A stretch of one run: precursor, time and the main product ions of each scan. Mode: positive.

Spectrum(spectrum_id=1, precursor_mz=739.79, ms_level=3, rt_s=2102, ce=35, mz_values=[620.818,647.375,658.576,692.073,695.636,696.446,701.423,719.325,728.091,730.485], intensity_values=[249,309,266,263,765,197,572,271,1000,302])

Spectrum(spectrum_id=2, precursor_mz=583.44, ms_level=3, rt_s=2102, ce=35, mz_values=[431.891,506.845,510.516,519.384,520.016,550.002,551.020,567.551,571.953,573.714], intensity_values=[537,277,139,1000,327,696,141,138,141,181])

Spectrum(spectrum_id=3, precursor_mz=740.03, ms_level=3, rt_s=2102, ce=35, mz_values=[647.203,675.847,677.586,686.884,695.731,702.048,722.104,724.777,727.905,728.727], intensity_values=[247,153,167,161,236,1000,264,168,378,350])

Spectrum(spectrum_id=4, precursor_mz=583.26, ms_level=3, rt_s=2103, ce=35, mz_values=[431.875,471.276,506.888,519.468,520.432,539.906,547.487,549.977,555.231,571.394], intensity_values=[482,140,184,1000,141,142,168,701,116,122])

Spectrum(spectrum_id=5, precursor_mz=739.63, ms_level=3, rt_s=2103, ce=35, mz_values=[647.118,658.516,663.834,687.635,695.521,696.600,701.969,724.488,727.951,730.226], intensity_values=[321,715,182,204,213,200,202,374,1000,209])

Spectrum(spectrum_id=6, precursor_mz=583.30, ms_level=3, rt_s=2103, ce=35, mz_values=[431.725,506.940,507.636,519.458,549.938,550.914,555.170,570.939,571.808,576.574], intensity_values=[421,540,236,1000,516,367,849,408,500,230])

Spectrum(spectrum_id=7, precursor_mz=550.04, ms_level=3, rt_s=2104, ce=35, mz_values=[438.069,493.417,501.011,506.696,512.030,524.475,534.601,538.055,540.619,543.973], intensity_values=[152,386,607,717,239,220,308,1000,686,258])

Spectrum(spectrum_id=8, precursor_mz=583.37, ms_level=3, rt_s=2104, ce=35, mz_values=[431.787,500.786,506.943,519.218,519.881,549.943,555.249,558.718,571.740,572.613], intensity_values=[557,245,422,624,279,1000,334,309,417,237])

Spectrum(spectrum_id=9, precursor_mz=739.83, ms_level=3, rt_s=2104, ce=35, mz_values=[252.367,591.233,646.929,648.406,658.483,696.259,701.922,724.566,728.680,730.391], intensity_values=[194,293,208,348,367,1000,563,644,296,205])

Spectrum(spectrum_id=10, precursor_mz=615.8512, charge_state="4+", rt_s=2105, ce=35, mz_values=[555.177,576.429,583.361,600.386,658.836,739.820,777.568,1977.509,1982.099,1996.697], intensity_values=[226,83,1000,88,59,552,440,80,394,112])

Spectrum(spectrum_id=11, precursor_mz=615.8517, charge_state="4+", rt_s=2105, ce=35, mz_values=[555.087,576.267,583.230,600.233,658.711,739.634,777.523,1887.831,1942.978,1970.918], intensity_values=[283,140,1000,120,101,784,537,102,547,101])

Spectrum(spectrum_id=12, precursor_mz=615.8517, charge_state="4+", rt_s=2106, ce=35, mz_values=[555.141,576.257,583.402,600.207,658.693,701.608,739.876,777.112,777.761,1958.495], intensity_values=[188,65,1000,87,42,88,661,146,277,52])

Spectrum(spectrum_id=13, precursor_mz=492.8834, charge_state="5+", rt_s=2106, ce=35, mz_values=[412.689,437.457,465.649,480.385,549.926,555.052,578.824,583.279,715.393,739.703], intensity_values=[63,260,145,103,267,167,61,1000,65,269])

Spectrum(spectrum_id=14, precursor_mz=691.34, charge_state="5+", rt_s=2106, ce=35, mz_values=[623.152,642.969,745.690,774.288,778.688,787.437,803.233,826.443,1937.962,1986.204], intensity_values=[262,81,117,61,877,55,78,1000,55,84])

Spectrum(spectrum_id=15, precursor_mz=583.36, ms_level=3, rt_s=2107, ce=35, mz_values=[431.859,469.958,507.087,510.740,519.486,526.737,530.256,550.230,555.245,571.482], intensity_values=[889,181,212,240,1000,270,135,439,212,272])

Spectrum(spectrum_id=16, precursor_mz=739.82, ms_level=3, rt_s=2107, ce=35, mz_values=[282.463,620.364,647.041,658.726,659.438,695.938,701.611,722.325,724.799,728.078], intensity_values=[251,319,269,666,297,474,1000,509,316,906])

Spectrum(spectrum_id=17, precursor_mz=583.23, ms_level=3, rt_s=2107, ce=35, mz_values=[431.936,436.516,450.595,506.776,519.525,555.527,556.557,571.515,573.519,575.110], intensity_values=[626,159,111,114,1000,160,118,367,360,267])

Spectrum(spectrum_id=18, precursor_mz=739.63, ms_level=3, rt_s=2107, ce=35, mz_values=[590.540,620.537,647.360,658.957,664.672,695.461,701.841,722.115,724.647,728.115], intensity_values=[251,206,272,179,144,239,1000,206,517,644])

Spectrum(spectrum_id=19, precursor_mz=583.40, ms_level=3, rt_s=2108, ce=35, mz_values=[431.859,506.961,519.516,520.490,526.575,549.888,558.398,571.742,572.481,573.650], intensity_values=[398,239,1000,126,138,432,120,207,266,201])

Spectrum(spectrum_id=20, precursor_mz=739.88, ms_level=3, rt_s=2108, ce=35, mz_values=[620.885,647.242,648.227,659.188,686.780,690.507,696.519,701.773,722.784,728.353], intensity_values=[452,528,300,269,196,274,362,485,226,1000])

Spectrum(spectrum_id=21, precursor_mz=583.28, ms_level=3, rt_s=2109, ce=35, mz_values=[431.766,464.067,506.840,519.472,544.877,549.788,550.971,555.068,571.936,573.726], intensity_values=[668,335,427,1000,290,682,380,631,519,169])

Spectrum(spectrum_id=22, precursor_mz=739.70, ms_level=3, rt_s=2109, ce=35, mz_values=[254.227,341.483,620.559,625.181,647.542,681.630,683.476,695.934,701.581,725.017], intensity_values=[268,214,322,902,483,1000,371,510,463,860])

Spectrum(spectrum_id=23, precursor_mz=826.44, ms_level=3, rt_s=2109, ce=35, mz_values=[695.591,738.464,741.080,745.816,772.724,795.178,797.667,801.127,802.002,807.540], intensity_values=[138,618,441,908,218,197,305,268,1000,344])

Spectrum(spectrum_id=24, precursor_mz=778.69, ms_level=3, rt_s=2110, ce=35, mz_values=[701.334,706.416,738.476,739.819,741.380,745.437,746.044,749.841,754.291,765.627], intensity_values=[85,149,127,95,189,441,90,667,1000,95])

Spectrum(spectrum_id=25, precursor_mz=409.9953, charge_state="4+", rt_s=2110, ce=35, mz_values=[398.182,479.227,498.957,508.199,522.909,596.682,654.104,660.782,667.500,726.702], intensity_values=[72,782,151,132,1000,70,355,186,165,65])

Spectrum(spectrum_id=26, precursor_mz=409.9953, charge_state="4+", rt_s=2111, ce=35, mz_values=[398.294,479.329,499.020,508.211,522.889,523.509,654.148,660.899,667.499,726.153], intensity_values=[102,1000,242,176,932,338,322,252,159,121])

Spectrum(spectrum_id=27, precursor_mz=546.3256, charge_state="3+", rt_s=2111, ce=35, mz_values=[479.132,508.254,596.402,597.079,654.147,660.762,667.479,668.466,761.571,762.183], intensity_values=[163,87,188,121,521,192,143,81,1000,805])

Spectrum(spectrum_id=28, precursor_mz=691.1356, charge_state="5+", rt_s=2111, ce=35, mz_values=[623.321,643.090,677.553,745.719,774.333,778.775,803.506,826.582,1943.071,1971.760], intensity_values=[211,76,62,53,130,1000,126,876,94,130])

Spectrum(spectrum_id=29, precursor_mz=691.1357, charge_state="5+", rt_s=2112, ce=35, mz_values=[623.258,643.037,661.387,774.542,778.810,787.615,801.663,803.343,826.548,1976.038], intensity_values=[245,122,59,93,900,68,62,60,1000,69])

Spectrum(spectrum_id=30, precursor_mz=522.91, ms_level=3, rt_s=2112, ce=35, mz_values=[167.071,229.041,260.167,261.120,391.719,436.485,440.124,479.369,484.918,512.730], intensity_values=[312,256,1000,216,153,629,152,328,186,175])

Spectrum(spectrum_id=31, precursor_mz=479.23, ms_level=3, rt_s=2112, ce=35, mz_values=[209.067,300.228,318.865,414.301,425.473,435.357,436.467,440.670,446.732,467.637], intensity_values=[326,197,339,158,563,590,424,1000,441,232])

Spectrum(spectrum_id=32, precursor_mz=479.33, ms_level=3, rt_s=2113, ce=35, mz_values=[334.286,404.127,428.410,431.427,435.629,436.415,441.071,441.777,446.711,473.254], intensity_values=[176,338,140,1000,203,232,762,352,193,557])

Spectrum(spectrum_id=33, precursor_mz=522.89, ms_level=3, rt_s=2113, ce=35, mz_values=[167.124,215.049,260.154,299.958,436.489,447.518,469.102,479.463,484.385,512.570], intensity_values=[288,313,427,187,658,269,282,386,1000,302])

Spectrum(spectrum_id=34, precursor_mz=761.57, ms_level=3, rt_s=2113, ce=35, mz_values=[651.925,655.845,660.493,661.143,667.529,727.645,744.082,748.073,752.539,753.211], intensity_values=[195,156,1000,508,444,241,287,114,569,324])

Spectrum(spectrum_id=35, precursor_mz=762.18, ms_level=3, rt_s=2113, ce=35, mz_values=[596.503,651.465,655.403,660.703,667.609,669.684,727.489,744.175,752.707,753.610], intensity_values=[202,154,154,761,242,129,122,164,1000,119])

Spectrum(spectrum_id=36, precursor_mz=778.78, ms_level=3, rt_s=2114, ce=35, mz_values=[661.545,663.079,709.609,720.951,738.964,742.230,745.416,746.088,750.115,754.250], intensity_values=[128,76,92,109,116,293,543,292,441,1000])

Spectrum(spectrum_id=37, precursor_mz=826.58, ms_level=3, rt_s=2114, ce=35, mz_values=[498.692,694.589,714.273,721.410,738.777,745.707,780.695,801.763,807.204,808.001], intensity_values=[132,171,184,224,195,667,136,1000,130,162])

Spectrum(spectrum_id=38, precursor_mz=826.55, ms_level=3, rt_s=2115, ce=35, mz_values=[506.907,633.720,736.943,745.814,746.609,783.776,792.998,795.350,798.580,802.318], intensity_values=[188,628,459,1000,89,611,173,242,70,359])

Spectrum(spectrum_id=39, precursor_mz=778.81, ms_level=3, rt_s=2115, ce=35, mz_values=[702.846,705.994,714.095,721.222,742.127,745.761,749.908,750.671,754.303,769.916], intensity_values=[153,277,224,277,197,518,432,160,1000,169])

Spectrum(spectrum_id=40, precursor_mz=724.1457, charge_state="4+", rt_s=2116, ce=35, mz_values=[524.348,663.188,670.036,702.055,823.045,893.081,912.274,935.865,1980.786,1994.427], intensity_values=[71,121,177,559,241,1000,122,116,250,109])

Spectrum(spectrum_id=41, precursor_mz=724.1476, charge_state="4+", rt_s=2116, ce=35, mz_values=[663.263,670.074,702.106,823.168,893.144,911.962,912.738,935.725,981.817,1999.427], intensity_values=[226,268,610,377,1000,62,67,75,75,99])

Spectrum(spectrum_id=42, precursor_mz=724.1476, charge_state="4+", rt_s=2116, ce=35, mz_values=[524.361,662.900,669.866,701.937,705.374,822.989,892.924,912.066,935.550,1974.485], intensity_values=[247,155,228,565,185,303,1000,132,115,195])

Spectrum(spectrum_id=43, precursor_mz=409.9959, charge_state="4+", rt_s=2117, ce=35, mz_values=[398.314,479.255,499.053,508.254,522.852,523.617,653.795,654.483,660.765,667.499], intensity_values=[100,939,168,221,1000,323,135,172,205,162])

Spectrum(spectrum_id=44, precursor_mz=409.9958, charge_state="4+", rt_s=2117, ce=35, mz_values=[398.414,479.306,498.941,508.241,522.917,654.112,660.550,661.256,667.508,726.140], intensity_values=[58,654,176,117,1000,269,76,63,158,116])

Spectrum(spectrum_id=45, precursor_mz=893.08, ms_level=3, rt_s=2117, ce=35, mz_values=[689.478,714.926,782.024,806.563,819.809,826.499,843.398,844.264,871.705,877.963], intensity_values=[147,159,375,267,1000,184,282,155,843,251])

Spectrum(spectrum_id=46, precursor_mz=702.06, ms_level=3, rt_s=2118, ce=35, mz_values=[520.226,558.117,589.387,654.735,662.996,664.074,670.113,671.607,676.570,689.641], intensity_values=[74,98,153,104,1000,116,589,82,108,80])

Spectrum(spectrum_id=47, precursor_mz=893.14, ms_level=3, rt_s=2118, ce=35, mz_values=[705.000,806.623,819.659,820.809,822.939,826.385,843.346,849.451,865.926,871.731], intensity_values=[200,230,1000,209,194,347,217,421,254,463])

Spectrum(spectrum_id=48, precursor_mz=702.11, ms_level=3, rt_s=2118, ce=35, mz_values=[492.027,512.479,520.638,557.978,589.316,654.747,658.542,662.963,666.014,670.123], intensity_values=[195,133,211,113,218,259,158,1000,119,958])

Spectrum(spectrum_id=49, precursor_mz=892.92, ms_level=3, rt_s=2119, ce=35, mz_values=[796.247,819.492,820.107,826.352,837.620,839.937,844.601,860.399,869.659,871.526], intensity_values=[314,1000,396,479,288,305,328,348,451,664])

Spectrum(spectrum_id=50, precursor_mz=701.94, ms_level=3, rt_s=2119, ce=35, mz_values=[392.843,491.821,608.431,630.385,654.790,662.905,663.852,669.980,689.056,692.514], intensity_values=[86,246,60,114,94,1000,107,578,65,104])

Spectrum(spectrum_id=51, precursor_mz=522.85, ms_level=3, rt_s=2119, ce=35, mz_values=[167.285,215.008,249.234,260.100,290.279,409.015,436.386,440.676,485.226,512.473], intensity_values=[223,618,301,1000,407,222,609,236,438,699])

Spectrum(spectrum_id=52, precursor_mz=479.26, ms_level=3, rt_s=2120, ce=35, mz_values=[216.383,318.775,327.199,343.237,382.825,389.879,432.077,435.392,440.745,442.312], intensity_values=[204,951,504,434,482,308,1000,857,330,280])

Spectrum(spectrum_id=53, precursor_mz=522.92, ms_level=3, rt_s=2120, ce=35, mz_values=[167.153,177.155,214.886,260.207,284.127,392.731,398.281,437.148,446.992,479.589], intensity_values=[308,441,447,864,957,291,468,243,152,1000])

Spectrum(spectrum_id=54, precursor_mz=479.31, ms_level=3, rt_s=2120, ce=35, mz_values=[284.303,327.766,337.454,365.426,391.896,404.867,425.386,431.294,435.131], intensity_values=[172,279,398,90,251,458,1000,618,668])

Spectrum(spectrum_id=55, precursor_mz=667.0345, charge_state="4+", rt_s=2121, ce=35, mz_values=[627.299,631.502,741.180,773.863,779.435,835.818,841.551,860.843,1991.277,1999.670], intensity_values=[204,342,349,70,861,152,1000,99,79,48])

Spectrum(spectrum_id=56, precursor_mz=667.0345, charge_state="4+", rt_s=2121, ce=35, mz_values=[627.210,631.519,740.754,741.355,773.541,779.555,835.484,841.092,841.696,860.450], intensity_values=[191,344,86,301,119,1000,72,244,804,158])

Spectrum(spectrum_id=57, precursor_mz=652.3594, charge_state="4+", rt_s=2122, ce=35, mz_values=[492.993,751.020,811.799,812.652,815.206,821.080,884.772,1922.404,1955.842], intensity_values=[39,335,61,31,46,1000,35,24,44])

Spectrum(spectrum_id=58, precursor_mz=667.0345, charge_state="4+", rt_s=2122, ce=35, mz_values=[627.162,631.347,741.028,773.726,779.331,813.044,835.750,841.386,860.434,1994.065], intensity_values=[182,436,302,110,750,66,134,1000,166,84])

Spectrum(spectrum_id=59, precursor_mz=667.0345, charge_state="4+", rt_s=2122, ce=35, mz_values=[627.211,631.588,740.974,741.781,779.602,835.782,841.451,842.286,860.574,1981.862], intensity_values=[178,377,233,157,1000,152,948,234,141,192])

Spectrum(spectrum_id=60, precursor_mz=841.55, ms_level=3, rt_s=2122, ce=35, mz_values=[698.889,699.591,735.344,739.090,741.062,765.084,773.745,820.942,823.993,829.786], intensity_values=[164,114,141,83,922,150,75,248,310,1000])

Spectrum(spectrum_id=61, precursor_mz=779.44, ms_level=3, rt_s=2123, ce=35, mz_values=[693.237,697.457,699.050,702.797,716.536,735.319,741.092,741.897,767.554,768.192], intensity_values=[150,50,370,67,58,382,1000,58,171,130])

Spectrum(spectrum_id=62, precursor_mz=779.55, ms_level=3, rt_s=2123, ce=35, mz_values=[693.128,699.173,726.194,729.528,735.251,735.925,740.962,764.237,767.714,769.881], intensity_values=[251,775,226,208,571,363,1000,300,943,224])

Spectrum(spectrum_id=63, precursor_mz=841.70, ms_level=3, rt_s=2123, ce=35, mz_values=[699.092,735.237,735.876,740.829,741.633,764.973,823.596,824.383,829.709,830.410], intensity_values=[199,423,216,812,471,299,259,412,662,1000])

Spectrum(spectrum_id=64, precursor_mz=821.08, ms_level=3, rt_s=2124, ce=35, mz_values=[643.465,681.675,734.461,757.573,764.382,777.522,787.989,795.971,803.289,811.652], intensity_values=[133,205,151,136,190,260,462,133,237,1000])

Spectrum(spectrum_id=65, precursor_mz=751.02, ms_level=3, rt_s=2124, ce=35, mz_values=[625.659,642.400,682.390,700.746,701.433,706.629,707.614,717.971,718.742,733.483], intensity_values=[76,76,75,97,86,1000,104,404,61,90])

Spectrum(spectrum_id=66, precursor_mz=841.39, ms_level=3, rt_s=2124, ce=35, mz_values=[699.100,734.860,735.657,740.829,741.447,797.323,824.062,826.087,829.799,830.518], intensity_values=[203,316,216,574,291,278,221,225,1000,237])

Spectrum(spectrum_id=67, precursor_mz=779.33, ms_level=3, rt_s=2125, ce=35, mz_values=[693.307,697.077,698.927,702.949,721.822,729.414,735.331,740.989,764.358,767.569], intensity_values=[107,74,292,138,80,108,357,1000,75,209])

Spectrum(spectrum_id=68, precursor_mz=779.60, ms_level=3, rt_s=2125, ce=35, mz_values=[698.917,699.839,703.155,722.017,735.437,741.244,758.741,764.329,767.717,768.575], intensity_values=[354,106,132,157,553,1000,213,145,411,127])

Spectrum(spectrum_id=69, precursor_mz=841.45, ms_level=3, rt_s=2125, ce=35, mz_values=[698.786,735.612,741.053,741.896,771.760,791.328,798.170,824.041,829.533,830.248], intensity_values=[172,198,1000,78,89,150,200,85,419,727])

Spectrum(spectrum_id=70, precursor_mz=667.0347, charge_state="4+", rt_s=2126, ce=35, mz_values=[627.149,631.440,741.153,773.502,779.444,812.892,835.878,841.532,860.495,1989.608], intensity_values=[184,350,356,80,776,53,164,1000,143,90])

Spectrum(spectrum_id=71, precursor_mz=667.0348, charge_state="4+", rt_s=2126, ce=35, mz_values=[627.266,631.458,741.220,773.604,779.517,813.108,835.750,841.573,860.339,861.126], intensity_values=[229,378,363,94,1000,43,133,996,98,56])

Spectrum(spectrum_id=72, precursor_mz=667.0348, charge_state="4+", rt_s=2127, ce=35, mz_values=[627.043,631.330,741.082,773.974,779.362,835.792,841.399,860.404,1940.036,1985.371], intensity_values=[284,347,326,77,844,125,1000,183,89,227])

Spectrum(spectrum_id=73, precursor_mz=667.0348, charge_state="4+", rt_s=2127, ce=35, mz_values=[627.224,631.515,741.445,774.009,779.432,780.434,835.578,841.282,842.078,860.402], intensity_values=[274,435,350,124,1000,131,156,699,630,191])

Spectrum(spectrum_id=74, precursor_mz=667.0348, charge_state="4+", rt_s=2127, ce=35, mz_values=[627.334,631.609,740.829,741.462,773.768,779.352,779.993,841.401,842.057,860.671], intensity_values=[449,839,144,408,214,944,1000,882,964,296])

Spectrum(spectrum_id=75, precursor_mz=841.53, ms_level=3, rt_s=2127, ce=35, mz_values=[690.930,698.883,735.467,741.171,758.810,777.462,797.400,829.456,830.302,830.920], intensity_values=[128,497,222,1000,159,237,173,594,828,238])

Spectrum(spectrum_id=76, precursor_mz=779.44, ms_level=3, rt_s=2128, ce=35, mz_values=[693.047,699.106,703.143,716.768,721.981,735.388,741.086,764.056,767.317,768.115], intensity_values=[125,652,153,88,87,362,1000,145,162,117])

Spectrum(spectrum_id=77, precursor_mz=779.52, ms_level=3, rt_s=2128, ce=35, mz_values=[698.832,735.392,741.309,759.198,761.636,764.528,767.097,767.919,768.769,770.121], intensity_values=[346,572,1000,68,98,109,88,247,70,164])

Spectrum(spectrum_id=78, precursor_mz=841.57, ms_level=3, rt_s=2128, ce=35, mz_values=[698.823,735.059,740.978,741.813,792.119,815.555,820.549,824.449,830.054,830.858], intensity_values=[192,258,1000,214,214,137,98,97,912,95])

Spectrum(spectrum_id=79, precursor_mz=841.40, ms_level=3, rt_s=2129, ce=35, mz_values=[698.781,735.146,740.980,791.881,797.247,797.940,803.417,815.401,826.559,829.802], intensity_values=[187,229,667,142,105,132,116,82,131,1000])

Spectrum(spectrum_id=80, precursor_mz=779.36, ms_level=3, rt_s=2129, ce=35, mz_values=[693.158,698.797,699.463,702.947,720.702,729.821,735.295,740.905,741.612,762.244], intensity_values=[119,209,113,95,100,136,337,1000,142,101])

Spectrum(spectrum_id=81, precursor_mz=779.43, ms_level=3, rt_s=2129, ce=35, mz_values=[693.280,699.042,699.886,702.805,716.475,735.255,736.027,741.004,741.866,767.842], intensity_values=[344,403,101,99,80,667,292,1000,326,377])

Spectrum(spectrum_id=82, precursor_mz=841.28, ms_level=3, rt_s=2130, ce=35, mz_values=[735.473,741.101,741.936,759.532,765.398,791.824,815.262,821.633,823.869,830.015], intensity_values=[234,556,92,117,121,112,86,75,145,1000])

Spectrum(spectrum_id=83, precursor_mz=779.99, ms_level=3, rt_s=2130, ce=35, mz_values=[693.535,694.701,699.350,703.329,735.474,741.411,761.992,764.500,767.874,770.167], intensity_values=[225,113,308,122,300,1000,75,68,342,65])

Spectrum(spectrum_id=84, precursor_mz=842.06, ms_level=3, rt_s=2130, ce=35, mz_values=[699.465,735.363,740.996,741.716,792.118,797.372,803.679,826.658,829.628,830.311], intensity_values=[96,109,710,360,85,95,100,158,426,1000])

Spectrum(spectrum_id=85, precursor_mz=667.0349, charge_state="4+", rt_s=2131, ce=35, mz_values=[627.227,631.403,741.159,773.568,779.438,835.503,836.336,841.506,860.257,860.857], intensity_values=[203,391,319,121,970,154,78,1000,147,76])

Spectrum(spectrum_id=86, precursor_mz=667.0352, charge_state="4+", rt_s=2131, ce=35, mz_values=[627.273,631.502,741.198,773.640,779.526,835.547,840.962,841.618,860.517,1997.594], intensity_values=[208,339,357,107,844,125,67,1000,172,60])

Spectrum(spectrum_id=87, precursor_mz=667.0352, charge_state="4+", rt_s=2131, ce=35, mz_values=[627.100,631.384,741.097,773.552,779.340,812.944,835.660,841.411,860.408,1982.204], intensity_values=[151,344,311,96,909,85,180,1000,138,126])

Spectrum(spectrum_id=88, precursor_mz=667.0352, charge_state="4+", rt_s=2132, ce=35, mz_values=[627.221,631.644,741.188,773.557,779.509,780.331,835.813,841.300,842.011,860.553], intensity_values=[203,394,467,130,1000,174,159,634,651,180])

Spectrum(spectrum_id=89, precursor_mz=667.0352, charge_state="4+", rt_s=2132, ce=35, mz_values=[627.330,631.681,741.130,779.576,835.785,841.385,842.103,860.480,1927.417,1962.520], intensity_values=[198,442,245,1000,100,533,555,159,112,134])

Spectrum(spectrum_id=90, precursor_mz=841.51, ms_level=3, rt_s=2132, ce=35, mz_values=[698.964,735.582,740.980,754.061,803.918,821.130,823.883,826.210,829.671,830.460], intensity_values=[116,768,1000,161,114,200,212,184,879,259])

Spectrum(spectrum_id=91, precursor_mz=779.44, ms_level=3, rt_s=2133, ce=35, mz_values=[696.640,698.859,716.158,721.861,729.376,735.111,741.047,764.507,767.473,768.242], intensity_values=[81,384,91,88,78,372,1000,149,217,191])

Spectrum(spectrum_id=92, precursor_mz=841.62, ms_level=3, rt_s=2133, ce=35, mz_values=[694.239,735.243,740.886,741.641,765.226,791.615,815.633,829.369,830.077,830.835], intensity_values=[89,91,468,346,112,104,81,214,1000,89])

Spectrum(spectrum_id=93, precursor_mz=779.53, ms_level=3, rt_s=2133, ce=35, mz_values=[693.326,699.131,702.762,729.400,735.161,735.822,741.216,752.923,767.553,768.328], intensity_values=[177,358,171,84,367,238,1000,86,256,147])

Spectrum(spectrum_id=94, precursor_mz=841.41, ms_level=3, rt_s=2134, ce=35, mz_values=[699.129,735.183,740.891,741.534,786.235,791.797,797.324,823.869,829.630,830.321], intensity_values=[325,631,512,239,182,258,358,381,1000,499])

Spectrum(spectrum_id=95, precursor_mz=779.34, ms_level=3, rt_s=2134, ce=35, mz_values=[654.917,687.358,693.156,693.832,699.119,702.806,735.129,740.943,764.496,767.882], intensity_values=[184,107,297,133,280,138,439,1000,93,249])

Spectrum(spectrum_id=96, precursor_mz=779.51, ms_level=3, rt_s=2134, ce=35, mz_values=[693.151,693.924,698.969,722.096,735.181,741.011,741.647,744.636,764.484,767.495], intensity_values=[575,292,1000,312,671,755,302,471,290,365])

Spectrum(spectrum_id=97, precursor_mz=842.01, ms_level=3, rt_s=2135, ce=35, mz_values=[735.339,741.075,741.835,765.130,797.555,815.208,824.058,826.593,829.996,830.906], intensity_values=[268,531,127,147,121,130,210,130,1000,267])

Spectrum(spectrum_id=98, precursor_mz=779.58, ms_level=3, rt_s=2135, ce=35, mz_values=[693.139,699.109,702.978,729.796,735.179,735.961,741.113,741.977,763.745,767.745], intensity_values=[98,575,115,187,374,388,1000,150,96,464])

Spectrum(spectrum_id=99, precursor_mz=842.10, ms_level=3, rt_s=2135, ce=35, mz_values=[699.158,740.868,741.523,760.191,765.510,797.608,803.678,830.009,830.825,831.683], intensity_values=[108,201,628,88,153,112,103,1000,307,96])

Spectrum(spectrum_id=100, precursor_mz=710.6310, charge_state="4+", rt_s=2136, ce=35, mz_values=[656.487,684.185,688.670,692.892,799.036,805.118,869.083,875.153,1958.192,1963.702], intensity_values=[125,149,1000,100,249,802,257,714,104,161])

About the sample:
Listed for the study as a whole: food metagenome, blank sample
Mass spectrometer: LTQ-FT (Thermo Fisher Scientific)
This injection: organism: food metagenome; food: Bread
Study: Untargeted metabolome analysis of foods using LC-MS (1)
